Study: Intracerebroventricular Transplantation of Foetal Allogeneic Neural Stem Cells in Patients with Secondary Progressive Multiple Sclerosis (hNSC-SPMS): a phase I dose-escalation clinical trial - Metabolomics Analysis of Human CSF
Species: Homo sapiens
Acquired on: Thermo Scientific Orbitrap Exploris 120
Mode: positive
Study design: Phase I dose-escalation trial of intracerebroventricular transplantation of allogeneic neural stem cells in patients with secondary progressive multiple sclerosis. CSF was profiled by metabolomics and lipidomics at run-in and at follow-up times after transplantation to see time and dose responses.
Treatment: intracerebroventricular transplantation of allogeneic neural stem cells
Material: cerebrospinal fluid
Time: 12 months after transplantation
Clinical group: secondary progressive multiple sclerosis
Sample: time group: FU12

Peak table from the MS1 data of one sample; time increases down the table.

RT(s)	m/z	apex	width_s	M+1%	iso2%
169	482.4054	3.8e5	3	23	-
169	570.4579	1.1e5	1	-	-
169	69.0447	8.4e4	1	-	-
169	717.0787	8.3e4	1	-	-
169	712.1287	7.7e4	2	53	-
169	718.0788	6.4e4	1	62	-
170	702.2140	3.0e5	3	67	41
170	526.4316	2.3e5	2	28	-
170	635.1304	2.0e5	3	53	43
170	505.0870	1.5e5	2	48	25
170	439.3825	7.0e4	2	-	-
170	225.0429	6.9e4	1	-	-
170	709.1483	6.7e4	1	49	-
170	713.1070	1.2e5	1	65	43
170	451.3395	7.3e4	1	-	-
170	377.3262	6.7e4	1	-	-
170	785.1466	4.0e5	3	59	46
170	140.0683	3.1e5	4	-	-
170	239.2369	1.4e5	2	-	-
170	234.1319	1.1e5	2	-	-
170	769.1170	1.0e5	2	-	-
170	437.1936	9.2e4	2	25	-
170	841.0611	9.0e4	1	59	-
170	358.2440	5.8e4	1	54	-
170	188.0004	4.0e4	1	-	-
170	425.2875	4.7e5	1	27	-
170	353.2663	1.7e5	2	23	-
170	360.3238	1.6e5	2	-	-
170	312.3260	1.2e5	3	-	-
170	770.1161	9.1e4	2	-	-
170	254.6452	5.4e4	2	-	-
170	420.3320	4.3e4	1	-	-
170	575.1265	4.2e4	2	-	-
170	240.2403	4.1e4	1	-	-
171	861.1817	4.1e5	2	35	-
171	852.2303	5.6e5	3	83	77
171	817.1926	1.7e5	4	68	67
171	350.3267	9.7e4	1	-	-
171	717.2308	7.1e4	1	-	-
171	880.2613	5.5e4	1	-	-
171	780.1913	5.1e4	2	-	-
171	878.2841	4.6e4	1	-	-
171	438.3791	3.4e5	1	-	-
171	394.3526	2.2e5	2	26	-
171	721.1855	2.0e5	2	40	-
171	651.1251	1.3e5	1	-	-
171	311.2555	1.1e5	1	-	-
171	728.1234	8.5e4	2	-	-
171	729.1212	8.0e4	2	44	-
171	321.3152	1.9e5	2	-	-
171	73.0460	1.5e5	2	-	-
171	225.0600	1.5e5	1	-	-
171	87.0918	5.8e4	1	-	-
172	190.0712	5.1e5	1	-	-
172	608.8772	3.6e5	14	-	-
172	247.1666	3.1e5	4	-	-
172	856.4738	5.3e5	1	-	-
172	675.6763	3.5e5	2	-	-
172	375.0948	6.8e5	2	-	-
172	177.0397	5.8e5	2	-	-
172	298.0819	3.7e5	2	-	-
172	695.1067	2.6e5	2	-	-
172	139.9077	1.9e5	1	-	-
173	299.0616	7.5e5	2	-	-
173	568.1917	4.3e5	2	-	-
173	543.1029	3.0e5	2	-	-
173	147.0643	2.3e5	2	-	-
173	300.0610	1.3e5	3	-	-
173	224.0634	6.0e5	2	-	-
173	617.0907	4.8e5	2	-	-
173	322.0777	4.4e5	2	-	-
173	315.0930	4.0e5	2	-	-
173	308.0256	3.0e5	3	-	-
173	80.0369	2.2e5	9	-	-
173	389.1120	2.1e5	6	-	-
173	113.0711	2.1e5	3	-	-
173	282.0512	2.0e5	2	-	-
173	249.0585	1.9e5	1	-	-
173	281.0463	1.9e5	3	-	-
173	191.0709	1.4e5	2	-	-
173	150.0443	1.3e5	2	-	-
173	241.0742	3.0e5	2	-	-
174	877.1886	5.5e5	1	86	-
174	872.1823	2.8e5	3	-	-
174	118.0864	2.8e5	18	-	-
174	299.0792	2.6e5	3	-	-
174	98.5121	1.9e5	1	-	-
174	709.1485	6.3e5	2	59	37
174	721.1853	3.9e5	1	-	-
174	540.1249	3.5e5	1	-	-
174	102.1279	3.1e5	4	-	-
174	711.1276	2.6e5	1	-	-
174	905.0802	2.5e5	1	-	-
174	716.2295	2.4e5	1	-	-
174	702.2149	2.2e5	1	-	-
174	723.1834	2.0e5	1	-	-
174	718.2274	1.3e5	1	-	-
174	121.9663	1.1e5	1	-	-
174	861.2048	5.1e5	2	-	-
174	451.3396	3.6e5	1	-	-
174	727.1231	2.8e5	1	-	-
174	411.0938	2.7e5	18	-	-
174	838.8389	2.0e5	4	-	-
174	713.1261	1.3e5	1	-	-
174	729.1213	1.2e5	1	-	-
174	704.2119	1.1e5	1	-	-
174	874.1792	1.1e5	1	-	-
174	124.0870	8.3e4	2	-	-
174	840.1822	7.0e4	1	-	-
174	453.3551	6.7e4	1	-	-
174	294.9390	7.0e5	9	-	-
174	140.0682	3.3e5	3	-	-
174	218.9197	1.5e5	3	-	-
174	788.6169	5.6e4	2	-	-
175	566.8889	5.9e5	9	-	-
175	422.8822	7.0e4	4	-	-
175	284.9102	6.7e4	4	-	-
175	818.2133	4.2e5	5	-	-
175	906.8267	1.3e5	3	-	-
175	431.9173	1.0e5	8	-	-
175	79.0291	1.0e5	2	-	-
175	188.0005	4.7e4	2	-	-
175	683.5437	4.5e5	1	40	8
175	421.2538	4.0e5	2	25	-
175	234.1320	1.7e5	3	-	-
175	488.8727	1.5e5	4	-	-
175	239.2370	1.5e5	2	-	-
175	770.4371	9.4e4	2	55	-
175	489.2413	7.7e4	1	-	-
175	378.7570	5.3e4	1	-	-
175	523.3832	4.9e4	1	-	-
176	358.2438	2.0e5	2	-	-
176	828.8105	4.7e4	2	-	-
176	594.1586	8.3e4	5	-	-
176	254.6452	4.6e4	2	-	-
176	234.6336	4.2e4	3	-	-
176	782.5671	3.9e4	3	-	-
176	845.1137	7.1e5	2	68	60
176	727.1227	3.0e5	1	59	43
176	465.1270	2.5e5	5	-	-
176	635.1300	2.4e5	2	59	26
176	447.0996	1.4e5	2	30	-
176	781.1884	1.0e5	5	65	44
176	651.1253	5.0e4	2	-	-
176	789.1204	4.2e4	2	-	-
176	577.1263	4.1e4	4	-	-
177	355.0699	5.8e5	4	22	-
177	669.1564	3.0e5	2	61	37
177	355.2820	2.7e5	1	18	-
177	721.1855	2.1e5	2	-	-
177	593.1581	1.8e5	5	-	-
177	248.0589	1.7e5	3	-	-
177	732.2250	1.6e5	2	64	57
177	731.1309	1.5e5	1	69	45
177	322.0778	1.1e5	3	-	-
177	725.1232	7.7e4	1	-	-
177	261.1309	7.6e4	8	-	-
177	780.1917	7.4e4	1	-	-
177	839.1771	6.0e4	4	-	-
177	359.0286	5.9e4	4	-	-
177	373.0806	5.4e4	2	-	-
177	581.1136	4.9e4	5	-	-
177	112.1123	4.4e4	6	-	-
177	800.1841	4.3e4	4	-	-
177	878.2850	4.5e5	3	80	69
177	557.1728	4.5e5	3	-	-
177	247.1666	3.6e5	7	-	-
177	819.2121	1.8e5	5	44	-
177	723.1834	9.6e4	2	45	-
177	595.1555	6.9e4	4	-	-
177	811.6689	5.7e4	3	-	-
177	677.4812	4.8e4	3	-	-
177	769.1145	4.1e4	1	-	-
177	587.1272	4.0e4	4	-	-
177	817.2132	7.3e5	5	-	-
177	877.1890	6.9e5	3	73	69
177	876.2672	2.5e5	3	89	-
177	923.1940	1.9e5	2	63	44
177	717.2299	9.4e4	3	58	-
177	840.1821	7.5e4	4	76	-
177	382.0446	6.3e4	2	-	-
177	460.3009	5.6e4	1	-	-
177	696.0984	5.2e4	3	-	-
177	118.1228	4.8e4	5	-	-
177	920.1522	4.7e4	6	-	-
177	872.1814	3.1e5	4	-	-
177	582.2077	2.4e5	4	40	29
177	130.1591	1.4e5	19	-	-
177	703.2144	1.4e5	7	-	-
177	875.1777	9.6e4	4	37	-
177	103.9555	8.5e4	13	-	-
177	100.1123	6.1e4	13	-	-
177	105.9538	5.4e4	2	-	-
177	882.1854	4.7e4	2	-	-
177	109.0226	4.6e4	5	-	-
177	173.0784	4.0e4	2	-	-
178	80.0495	6.9e5	13	7	-
178	121.9663	1.9e5	7	-	-
178	88.1122	1.1e5	4	-	-
178	141.1023	7.6e4	6	-	-
178	84.0809	5.8e4	2	-	-
178	760.5848	4.4e4	5	-	-
178	480.1573	2.4e5	7	-	-
178	87.0918	2.1e5	1	-	-
178	83.0605	1.1e5	2	-	-
178	633.4554	6.6e4	3	-	-
178	101.1075	4.6e4	3	-	-
178	871.1809	4.1e5	5	-	-
178	840.1577	1.4e5	2	-	-
178	881.1863	1.3e5	3	-	-
178	841.1585	1.2e5	1	-	-
178	438.2876	8.1e4	2	-	-
178	376.3186	5.8e4	4	-	-
178	842.1814	4.5e4	4	-	-
178	864.2668	4.5e4	4	-	-
178	89.5068	1.4e5	20	-	-
178	917.1526	1.2e5	6	78	-
178	123.9645	1.1e5	7	-	-
179	619.0984	5.6e5	1	47	31
179	608.8771	3.1e5	7	11	-
179	873.1793	2.9e5	5	44	-
179	102.1279	2.9e5	13	-	-
179	614.1429	2.1e5	1	-	-
179	615.1436	1.5e5	1	-	-
179	589.4291	1.4e5	2	36	-
179	687.1665	1.4e5	2	-	-
179	616.1401	1.2e5	1	-	-
179	154.9902	9.7e4	7	-	-
179	217.1046	9.7e4	7	-	-
179	597.1169	8.9e4	1	-	-
179	584.4738	8.2e4	3	-	-
179	184.9855	7.4e4	7	-	-
179	88.0758	6.0e4	15	-	-
179	100.0759	5.4e4	7	-	-
179	113.0711	6.7e5	1	-	-
179	83.0605	5.6e5	1	-	-
179	124.0870	5.4e5	1	-	-
179	403.2327	4.7e5	20	26	-
179	87.0918	2.2e5	1	-	-
179	688.1672	1.0e5	2	58	-
179	101.0711	8.1e4	2	-	-
179	112.0181	7.9e4	5	-	-
179	171.1492	7.6e4	16	-	-
179	82.0481	6.6e4	10	-	-
179	878.2614	5.8e4	3	-	-
179	165.1135	5.7e4	5	-	-
179	125.0711	5.5e4	4	-	-
179	82.0526	5.2e4	5	-	-
179	110.5218	4.8e4	3	-	-
179	114.0664	4.6e4	12	-	-
179	828.8103	4.1e4	5	-	-
179	271.2268	4.1e4	1	-	-
179	489.1065	5.2e4	3	-	-
179	127.0867	3.9e4	6	-	-
180	702.2140	2.1e5	7	-	-
180	145.9855	1.9e5	6	-	-
180	540.4475	1.4e5	4	33	-
180	430.0882	1.4e5	1	-	-
180	170.0964	7.6e4	22	-	-
180	431.0855	7.5e4	2	-	-
180	357.0492	6.0e4	1	-	-
180	482.1540	5.3e4	7	-	-
180	521.1190	4.1e4	2	-	-
180	429.0888	2.9e5	2	-	-
180	545.4027	2.0e5	4	37	-
180	447.0995	2.0e5	2	33	25
180	174.1277	1.2e5	23	-	-
180	913.1981	9.0e4	6	86	-
180	919.1521	7.2e4	7	-	-
180	75.0998	5.1e4	6	-	-
180	364.9307	4.3e4	4	-	-
180	627.1194	8.9e4	5	56	41
180	733.1286	6.4e4	2	-	-
180	304.8944	4.1e4	4	-	-
180	725.1227	1.4e5	2	52	45
180	732.2249	1.3e5	2	55	-
180	794.2069	1.2e5	3	-	-
180	182.9851	1.1e5	7	-	-
180	732.1312	7.5e4	2	-	-
180	329.1595	6.5e4	6	-	-
180	730.2093	5.0e4	1	-	-
180	799.1191	4.0e4	1	-	-
181	487.1091	5.1e5	13	-	-
181	110.0202	4.8e5	23	-	-
181	501.3765	4.4e5	4	26	5
181	540.8897	3.1e5	7	11	-
181	256.2635	1.4e5	1	-	-
181	135.0029	1.4e5	5	-	-
181	744.8525	8.9e4	7	-	-
181	481.1570	8.6e4	8	-	-
181	248.1699	6.2e4	7	-	-
181	109.5218	3.9e4	6	-	-
181	799.1622	2.7e5	4	77	55
181	472.9021	2.5e5	7	-	-
181	420.8850	1.7e5	5	-	-
181	496.4210	1.7e5	2	24	-
181	912.1973	1.1e5	6	-	-
181	228.9557	7.7e4	5	-	-
181	703.8676	4.4e4	7	-	-
181	270.9777	1.2e5	5	-	-
181	575.1057	9.7e4	6	54	37
181	676.8648	9.6e4	5	-	-
181	797.2041	5.9e4	4	31	-
181	406.9527	4.4e4	3	-	-
181	242.9255	3.9e4	5	-	-
181	619.0985	3.7e5	2	58	31
181	452.3947	1.0e5	2	36	-
181	363.9298	8.8e4	9	-	-
181	295.9423	3.9e4	5	-	-
182	635.1485	9.2e4	7	43	-
182	408.3684	1.9e5	2	26	-
182	677.4816	5.2e4	2	-	-
182	490.8697	5.0e4	4	-	-
182	432.9181	4.5e4	8	-	-
182	391.3418	4.1e4	2	-	-
182	705.2125	4.2e4	2	-	-
183	369.2976	6.4e5	2	19	-
183	85.0761	3.7e5	3	-	-
183	83.0605	2.7e5	2	-	-
183	282.2792	2.0e5	2	21	-
183	797.1829	1.7e5	2	69	40
183	455.3344	1.4e5	2	30	-
183	128.1183	1.1e5	3	-	-
183	695.0971	8.3e4	3	-	-
183	126.1027	8.0e4	3	-	-
183	111.0919	7.8e4	2	-	-
183	792.2275	5.3e4	2	-	-
183	112.0871	4.7e4	3	-	-
183	97.0762	4.5e4	3	-	-
183	364.3421	5.9e4	2	-	-
183	793.2275	5.1e4	2	49	-
183	123.0792	1.1e5	2	-	-
183	633.4551	7.7e4	2	35	-
183	110.0714	6.6e4	3	-	-
183	651.1044	5.1e4	1	-	-
183	325.2714	4.9e4	5	-	-
183	523.0976	6.6e5	1	37	25
183	725.0993	4.9e5	2	58	37
183	639.1016	2.0e5	2	41	28
183	579.1059	2.0e5	2	38	30
183	861.0737	1.4e5	2	52	45
183	618.1535	1.1e5	1	49	23
183	546.1136	1.1e5	1	37	-
183	563.0743	1.1e5	1	47	25
183	475.0037	7.9e4	2	-	-
183	793.0868	7.1e4	2	49	36
183	615.1438	6.1e4	2	-	-
183	507.0661	5.7e4	1	-	-
183	375.0634	4.5e4	2	-	-
183	693.0884	4.3e4	2	-	-
184	114.0735	6.9e5	1	6	4
184	99.0555	3.2e5	2	-	-
184	613.1479	1.3e5	2	-	-
184	567.0612	7.2e4	2	38	36
184	929.0615	6.0e4	2	60	-
184	115.0731	4.1e4	1	-	-
184	711.1280	3.5e5	2	67	44
184	845.1134	2.3e5	4	67	56
184	840.1579	1.7e5	4	66	50
184	764.1598	1.4e5	2	54	47
184	706.1725	1.2e5	1	-	-
184	769.1148	8.1e4	2	58	49
184	589.4292	7.9e4	2	42	-
184	729.1228	4.1e4	1	64	51
184	568.1919	4.0e4	2	47	-
184	573.1473	1.0e5	2	38	29
184	644.1902	6.1e5	1	53	35
184	671.2211	4.8e4	2	-	-
184	672.2214	4.5e4	2	-	-
185	685.1873	1.1e5	4	70	45
185	790.2487	4.5e4	8	-	-
185	218.9197	1.0e5	12	-	-
185	545.4028	9.4e4	1	-	-
185	871.1807	5.9e4	2	56	51
185	905.0804	4.9e4	3	64	84
185	775.1569	1.2e5	3	72	50
186	619.0985	6.3e5	2	51	31
186	838.8387	1.2e5	5	18	-
186	614.1430	2.5e5	2	49	32
186	98.5122	1.6e5	19	-	-
186	695.0967	1.4e5	2	54	36
186	501.3766	1.2e5	2	27	-
186	745.1544	2.7e5	3	69	45
186	835.1237	1.5e5	2	64	62
186	762.1807	7.9e4	3	61	46
186	228.9556	7.0e4	12	-	-
186	728.1442	5.9e4	3	50	-
186	354.8947	4.3e4	11	-	-
187	387.1327	2.4e5	2	21	17
187	795.2055	1.6e5	4	73	42
187	794.2071	1.5e5	3	-	-
187	282.2792	8.9e4	2	-	-
187	369.1220	8.4e4	2	-	-
187	727.1437	7.3e4	3	-	-
187	799.1624	3.3e5	3	68	55
187	457.3502	1.8e5	2	28	-
187	113.0711	6.2e5	1	-	-
187	124.0871	5.5e5	1	-	-
187	99.0555	5.4e5	2	-	-
187	87.0918	2.9e5	1	-	-
